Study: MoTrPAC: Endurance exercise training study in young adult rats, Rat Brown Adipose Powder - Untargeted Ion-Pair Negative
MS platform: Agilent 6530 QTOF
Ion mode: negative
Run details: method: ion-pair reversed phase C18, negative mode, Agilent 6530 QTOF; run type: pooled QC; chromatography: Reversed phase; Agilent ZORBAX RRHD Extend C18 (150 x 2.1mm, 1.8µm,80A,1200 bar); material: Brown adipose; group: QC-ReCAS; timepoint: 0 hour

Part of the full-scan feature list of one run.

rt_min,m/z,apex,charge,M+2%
4.62,534.929,2.0e3,-,-
4.62,705.886,1.7e3,-,-
4.64,392.965,4.9e3,-,-
4.64,463.012,2.9e3,-,-
4.64,638.972,2.5e3,-,-
4.64,605.910,2.4e3,1,-
4.64,576.939,2.2e3,-,-
4.64,598.957,2.0e3,-,-
4.64,531.980,2.0e3,-,-
4.64,314.874,1.9e3,-,-
4.64,218.007,1.8e3,-,-
4.66,531.920,2.3e3,-,-
4.66,538.998,2.2e3,-,-
4.66,373.991,2.0e3,-,-
4.66,592.939,1.8e3,-,-
4.66,558.965,1.7e3,-,-
4.66,573.966,1.7e3,-,-
4.67,390.964,2.1e3,-,-
4.69,470.974,1.7e3,-,-
4.71,476.961,2.3e3,-,-
4.71,622.008,2.0e3,-,-
4.72,404.064,5.9e3,-,-
4.72,246.074,5.1e3,-,-
4.72,340.034,4.0e3,-,-
4.72,504.040,3.0e3,1,44
4.72,498.022,2.9e3,-,-
4.72,419.028,2.7e3,-,-
4.72,509.121,2.6e3,-,-
4.72,331.091,2.3e3,-,-
4.72,372.992,2.2e3,-,-
4.72,436.149,2.2e3,-,-
4.72,413.095,2.0e3,-,-
4.72,337.928,1.8e3,-,-
4.74,337.026,4.9e3,-,-
4.74,422.037,3.1e3,-,-
4.74,427.118,2.8e3,-,-
4.74,486.067,2.8e3,-,-
4.74,580.023,2.7e3,-,-
4.74,442.083,2.7e3,-,-
4.74,255.105,2.4e3,-,-
